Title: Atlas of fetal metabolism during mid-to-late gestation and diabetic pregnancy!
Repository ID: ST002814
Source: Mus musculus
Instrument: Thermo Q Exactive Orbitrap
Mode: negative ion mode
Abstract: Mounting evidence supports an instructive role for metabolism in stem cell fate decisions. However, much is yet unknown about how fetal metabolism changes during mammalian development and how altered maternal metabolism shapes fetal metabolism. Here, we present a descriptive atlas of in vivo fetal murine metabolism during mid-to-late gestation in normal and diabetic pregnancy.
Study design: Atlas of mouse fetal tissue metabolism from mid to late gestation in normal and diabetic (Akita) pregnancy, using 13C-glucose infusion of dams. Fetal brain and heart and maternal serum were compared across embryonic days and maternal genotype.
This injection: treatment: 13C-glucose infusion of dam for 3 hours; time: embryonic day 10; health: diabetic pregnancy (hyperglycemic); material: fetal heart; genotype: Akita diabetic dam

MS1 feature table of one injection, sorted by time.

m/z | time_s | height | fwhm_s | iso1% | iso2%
80.9640 | 184 | 7.5e4 | 367 | - | -
315.1352 | 184 | 6.8e4 | 66 | - | -
197.9628 | 184 | 4.9e4 | 25 | - | -
362.0666 | 184 | 4.5e4 | 19 | - | -
143.0816 | 184 | 4.3e4 | 25 | - | -
249.1497 | 184 | 2.7e4 | 225 | - | -
229.1444 | 187 | 3.0e5 | 93 | 16 | -
135.9864 | 187 | 6.9e4 | 28 | - | -
187.1081 | 187 | 3.3e4 | 50 | - | -
168.0658 | 187 | 2.8e4 | 57 | - | -
290.0296 | 187 | 2.1e4 | 47 | - | -
165.0401 | 187 | 2.1e4 | 51 | - | -
182.9745 | 190 | 4.4e4 | 231 | - | -
220.9360 | 190 | 4.0e4 | 70 | - | -
185.1177 | 190 | 2.1e4 | 19 | - | -
470.0089 | 190 | 2.0e4 | 47 | - | -
166.1104 | 190 | 1.9e4 | 31 | - | -
138.0187 | 193 | 2.2e5 | 44 | - | -
182.9305 | 193 | 6.3e4 | 38 | - | -
136.0394 | 193 | 4.6e4 | 25 | - | -
132.0656 | 193 | 4.3e4 | 28 | - | -
145.0134 | 193 | 3.5e4 | 25 | - | -
215.0468 | 193 | 2.9e4 | 76 | - | -
230.9859 | 193 | 2.6e4 | 60 | - | -
427.1756 | 196 | 2.7e5 | 25 | 19 | -
204.0661 | 196 | 1.2e5 | 38 | - | -
182.9551 | 196 | 1.1e5 | 104 | - | -
207.0658 | 196 | 9.1e4 | 28 | - | -
353.1028 | 196 | 8.0e4 | 35 | - | -
184.8939 | 196 | 3.3e4 | 120 | - | -
446.1784 | 196 | 3.3e4 | 28 | - | -
137.9396 | 196 | 2.9e4 | 196 | - | -
138.9865 | 196 | 2.8e4 | 57 | - | -
114.9570 | 196 | 2.2e4 | 76 | - | -
267.1457 | 196 | 2.2e4 | 25 | - | -
475.1615 | 196 | 2.1e4 | 16 | - | -
269.1399 | 196 | 1.8e4 | 38 | - | -
266.0897 | 199 | 8.4e4 | 41 | - | -
217.1191 | 199 | 4.2e4 | 50 | - | -
704.3938 | 199 | 4.0e4 | 44 | - | -
163.0707 | 199 | 2.8e4 | 38 | - | -
449.1579 | 199 | 2.3e4 | 16 | - | -
185.0086 | 199 | 2.3e4 | 13 | - | -
201.0876 | 199 | 2.3e4 | 47 | - | -
128.0708 | 199 | 2.2e4 | 57 | - | -
142.9977 | 202 | 2.0e5 | 16 | - | -
154.0137 | 202 | 1.7e5 | 35 | - | -
183.0288 | 202 | 9.8e4 | 51 | - | -
258.9212 | 202 | 9.0e4 | 76 | - | -
148.9905 | 202 | 5.5e4 | 31 | - | -
180.0296 | 202 | 4.1e4 | 41 | - | -
298.9138 | 202 | 3.8e4 | 82 | - | -
390.9694 | 202 | 3.5e4 | 50 | - | -
185.0274 | 202 | 3.4e4 | 225 | - | -
256.1193 | 202 | 2.2e4 | 13 | - | -
141.0911 | 202 | 2.2e4 | 57 | - | -
166.0604 | 202 | 1.8e4 | 13 | - | -
108.0444 | 202 | 1.8e4 | 22 | - | -
436.1147 | 206 | 1.2e5 | 35 | 17 | 30
218.1123 | 206 | 5.0e4 | 25 | - | -
252.0877 | 206 | 4.8e4 | 50 | - | -
182.9805 | 206 | 4.4e4 | 130 | - | -
128.0093 | 206 | 3.5e4 | 22 | - | -
215.0671 | 206 | 3.1e4 | 57 | - | -
223.0758 | 206 | 3.1e4 | 38 | - | -
179.0094 | 206 | 2.3e4 | 13 | - | -
105.0546 | 206 | 2.3e4 | 57 | - | -
212.0020 | 209 | 2.2e5 | 22 | - | -
198.0040 | 209 | 1.2e5 | 13 | - | -
182.9382 | 209 | 1.0e5 | 35 | - | -
184.9674 | 209 | 7.1e4 | 82 | - | -
146.0813 | 209 | 4.5e4 | 57 | - | -
179.0345 | 209 | 4.3e4 | 41 | - | -
182.0454 | 209 | 3.5e4 | 41 | - | -
188.0345 | 209 | 3.2e4 | 47 | - | -
239.0167 | 209 | 2.6e4 | 25 | - | -
256.0594 | 209 | 2.4e4 | 48 | - | -
219.1006 | 209 | 2.4e4 | 41 | - | -
198.0767 | 212 | 1.8e5 | 57 | 10 | -
121.0249 | 212 | 1.5e5 | 16 | - | -
132.0115 | 212 | 1.3e5 | 41 | - | -
200.0019 | 212 | 1.3e5 | 29 | - | -
139.0140 | 212 | 1.2e5 | 38 | - | -
121.0648 | 212 | 9.6e4 | 13 | - | -
429.1914 | 212 | 8.3e4 | 57 | 20 | -
218.0685 | 212 | 6.5e4 | 45 | - | -
163.0175 | 212 | 5.6e4 | 38 | - | -
218.1360 | 212 | 4.7e4 | 25 | - | -
325.1077 | 212 | 3.6e4 | 66 | - | -
399.0583 | 212 | 3.0e4 | 38 | - | -
327.0624 | 212 | 2.5e4 | 48 | - | -
456.2353 | 212 | 2.5e4 | 57 | - | -
218.1480 | 212 | 2.5e4 | 48 | - | -
276.1455 | 212 | 2.4e4 | 44 | - | -
94.9694 | 212 | 2.2e4 | 25 | - | -
194.9054 | 212 | 2.0e4 | 76 | - | -
128.9408 | 212 | 1.9e4 | 16 | - | -
93.0166 | 212 | 1.9e4 | 41 | - | -
485.2016 | 212 | 1.9e4 | 16 | - | -
114.0550 | 215 | 2.3e5 | 60 | - | -
